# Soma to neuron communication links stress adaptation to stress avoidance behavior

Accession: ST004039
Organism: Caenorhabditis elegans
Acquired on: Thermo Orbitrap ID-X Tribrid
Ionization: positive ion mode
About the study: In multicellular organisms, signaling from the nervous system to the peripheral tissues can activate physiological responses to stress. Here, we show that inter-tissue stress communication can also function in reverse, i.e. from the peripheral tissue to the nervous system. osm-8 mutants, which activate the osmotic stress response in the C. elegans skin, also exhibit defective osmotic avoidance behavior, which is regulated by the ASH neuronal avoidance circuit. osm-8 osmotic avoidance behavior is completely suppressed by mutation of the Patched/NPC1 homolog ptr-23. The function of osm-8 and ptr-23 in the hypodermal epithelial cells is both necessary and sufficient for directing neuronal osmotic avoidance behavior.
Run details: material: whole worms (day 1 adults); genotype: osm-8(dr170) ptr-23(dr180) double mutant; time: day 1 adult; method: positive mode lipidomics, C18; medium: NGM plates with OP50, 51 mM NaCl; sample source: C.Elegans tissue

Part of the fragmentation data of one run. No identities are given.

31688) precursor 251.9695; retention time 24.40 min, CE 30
Ion m/z|INTENSITY
78.9176|19
88.1118|20
102.1276|100
192.1243|17

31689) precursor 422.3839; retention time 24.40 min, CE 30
Ion m/z|INTENSITY
62.7412|82
62.8486|80
92.5670|92
106.1414|90
241.2598|78
364.0230|100

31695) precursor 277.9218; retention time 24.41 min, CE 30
Ion m/z|INTENSITY
107.9666|100
132.6195|28
208.0927|31

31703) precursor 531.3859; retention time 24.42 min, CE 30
Ion m/z|INTENSITY
84.0943|18
140.1048|25
153.0540|21
453.4620|23
531.3894|100

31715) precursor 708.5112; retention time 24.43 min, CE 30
Ion m/z|INTENSITY
251.7531|43
495.2667|100
551.3289|90
607.3958|67

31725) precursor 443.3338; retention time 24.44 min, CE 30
Ion m/z|INTENSITY
288.7501|17
349.1951|14
443.3375|100

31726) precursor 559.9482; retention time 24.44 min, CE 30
Ion m/z|INTENSITY
62.5019|38
162.5927|37
195.7560|41
227.1740|41
525.8992|95
543.9043|100

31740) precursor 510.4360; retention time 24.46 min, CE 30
Ion m/z|INTENSITY
59.1226|91
87.6478|96
118.1982|97
128.2341|83
152.5485|92
167.0495|89
191.3468|100
287.6636|97
385.5664|99

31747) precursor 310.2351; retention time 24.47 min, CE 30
Ion m/z|INTENSITY
255.3534|30
310.2355|100

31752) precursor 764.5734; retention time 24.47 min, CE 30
Ion m/z|INTENSITY
102.1276|100

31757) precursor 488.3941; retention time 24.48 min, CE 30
Ion m/z|INTENSITY
69.9198|86
88.1117|100
94.1189|71
108.0541|73

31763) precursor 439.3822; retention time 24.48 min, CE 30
Ion m/z|INTENSITY
61.5303|90
72.4939|93
95.9313|100
218.7095|92
270.4712|77

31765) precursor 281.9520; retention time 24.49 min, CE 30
Ion m/z|INTENSITY
77.0237|46
104.9923|100
131.0311|42
142.9769|41
208.1867|54
208.2456|45

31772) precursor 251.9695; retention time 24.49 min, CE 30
Ion m/z|INTENSITY
50.0890|19
78.6802|20
102.1274|100
185.6108|20

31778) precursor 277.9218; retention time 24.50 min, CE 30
Ion m/z|INTENSITY
86.8679|37
95.5355|26
101.7868|26
107.9667|100
164.6405|25
242.3506|26

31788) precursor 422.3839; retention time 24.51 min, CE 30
Ion m/z|INTENSITY
87.9263|84
101.8849|88
170.3075|100
205.5964|85
418.8633|96

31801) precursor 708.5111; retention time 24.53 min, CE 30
Ion m/z|INTENSITY
212.8838|32
269.7021|34
495.2685|100
551.3290|98
607.3893|72
609.4378|35

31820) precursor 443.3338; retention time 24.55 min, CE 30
Ion m/z|INTENSITY
68.3660|20
74.3457|20
168.6109|19
423.6678|23
443.3343|100

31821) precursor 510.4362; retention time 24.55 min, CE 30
Ion m/z|INTENSITY
114.5650|95
254.3946|100

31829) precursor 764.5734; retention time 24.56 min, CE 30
Ion m/z|INTENSITY
93.5831|3
102.1274|100
119.1678|3
199.6800|3
275.4303|3
347.8622|3
372.3869|3

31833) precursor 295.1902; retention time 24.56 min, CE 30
Ion m/z|INTENSITY
78.9356|100
128.8707|94
130.1466|89
145.9791|87

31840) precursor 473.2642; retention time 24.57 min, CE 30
Ion m/z|INTENSITY
59.0572|20
59.0602|100
104.9614|18
126.1646|20
190.0761|17

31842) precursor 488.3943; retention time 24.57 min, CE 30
Ion m/z|INTENSITY
59.0606|100
212.2329|86
478.7844|98

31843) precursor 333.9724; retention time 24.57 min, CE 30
Ion m/z|INTENSITY
60.8892|64
63.9631|60
104.9922|100
106.0595|59

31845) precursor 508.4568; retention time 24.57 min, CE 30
Ion m/z|INTENSITY
79.8782|52
88.1118|100
243.9821|51
299.3591|50
313.9579|50

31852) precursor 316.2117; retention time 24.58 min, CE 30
Ion m/z|INTENSITY
63.0359|100
74.9791|85
80.9637|85
87.0772|76
101.8776|79
213.1162|84

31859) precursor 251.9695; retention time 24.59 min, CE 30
Ion m/z|INTENSITY
55.8301|24
102.1276|100
138.0945|21

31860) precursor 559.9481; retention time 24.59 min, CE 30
Ion m/z|INTENSITY
135.7068|42
148.3212|47
165.4768|48
250.7460|42
525.8975|100
543.9070|74

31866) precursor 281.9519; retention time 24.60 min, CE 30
Ion m/z|INTENSITY
53.0401|35
54.5486|30
54.6939|33
61.8818|33
104.9921|100

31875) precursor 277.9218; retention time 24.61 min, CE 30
Ion m/z|INTENSITY
93.0835|30
107.9667|100
146.1554|35
180.8854|24

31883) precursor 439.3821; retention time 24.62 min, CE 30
Ion m/z|INTENSITY
66.7427|85
79.9932|85
89.5442|100
133.3961|84
228.6839|93
237.9805|90

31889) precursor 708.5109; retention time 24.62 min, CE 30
Ion m/z|INTENSITY
180.1530|30
217.1495|29
495.2657|84
551.3273|100
607.3951|69
633.8131|35

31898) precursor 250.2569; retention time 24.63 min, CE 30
Ion m/z|INTENSITY
107.9666|16
118.1223|26
119.1259|35
132.1386|89
133.1419|100

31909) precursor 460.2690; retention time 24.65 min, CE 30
Ion m/z|INTENSITY
63.9026|23
119.0857|59
159.0655|100
383.3176|74
436.0844|22
439.6881|23

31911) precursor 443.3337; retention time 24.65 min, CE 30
Ion m/z|INTENSITY
62.2848|21
105.2938|21
115.7158|17
126.0508|19
443.3365|100

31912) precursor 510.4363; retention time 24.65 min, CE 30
Ion m/z|INTENSITY
57.5336|66
65.3154|65
72.1308|80
100.0337|76
113.1572|68
133.0865|100
154.8961|75
186.5000|70

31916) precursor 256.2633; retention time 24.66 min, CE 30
Ion m/z|INTENSITY
194.0092|20
256.2630|100

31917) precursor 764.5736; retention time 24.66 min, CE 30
Ion m/z|INTENSITY
102.1274|100
565.1625|3

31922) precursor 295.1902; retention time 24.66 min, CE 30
Ion m/z|INTENSITY
87.7110|94
104.6065|89
107.0979|89
107.9735|98
201.8586|100

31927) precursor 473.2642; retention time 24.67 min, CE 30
Ion m/z|INTENSITY
52.3743|24
59.0604|100
106.8814|20
190.5133|22

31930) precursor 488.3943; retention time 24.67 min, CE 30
Ion m/z|INTENSITY
69.1705|89
70.3562|95
105.6780|100
145.1037|98
146.9107|90

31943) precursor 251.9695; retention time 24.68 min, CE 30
Ion m/z|INTENSITY
50.1295|21
51.5439|22
54.0718|23
88.2505|24
102.1276|100
111.8200|23
122.9743|30

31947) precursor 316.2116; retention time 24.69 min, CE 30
Ion m/z|INTENSITY
67.0666|100
71.5983|98
78.9269|90
90.6189|96
196.9184|88

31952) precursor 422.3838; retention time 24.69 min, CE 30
Ion m/z|INTENSITY
55.8305|91
114.4706|89
156.6723|98
173.8335|100
407.9999|90

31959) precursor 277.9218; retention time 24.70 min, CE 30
Ion m/z|INTENSITY
66.6112|19
82.8909|18
85.3703|16
107.9663|100
146.1532|32

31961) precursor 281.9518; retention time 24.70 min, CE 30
Ion m/z|INTENSITY
104.9922|100
169.0252|72
173.0567|60
202.2041|60

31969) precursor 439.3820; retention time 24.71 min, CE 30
Ion m/z|INTENSITY
64.5677|79
66.0568|72
84.6350|81
133.0858|100
147.6984|76
180.3085|78

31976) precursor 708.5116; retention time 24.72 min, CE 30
Ion m/z|INTENSITY
164.2862|21
495.2705|81
551.3289|100
607.3904|69

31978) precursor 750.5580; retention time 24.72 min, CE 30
Ion m/z|INTENSITY
88.1120|100

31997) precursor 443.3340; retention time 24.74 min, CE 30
Ion m/z|INTENSITY
55.3035|17
135.7426|20
195.3931|19
339.9981|17
440.1440|18
443.3355|100

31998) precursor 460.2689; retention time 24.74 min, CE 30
Ion m/z|INTENSITY
88.1113|20
119.0853|41
159.0652|100
383.3164|54
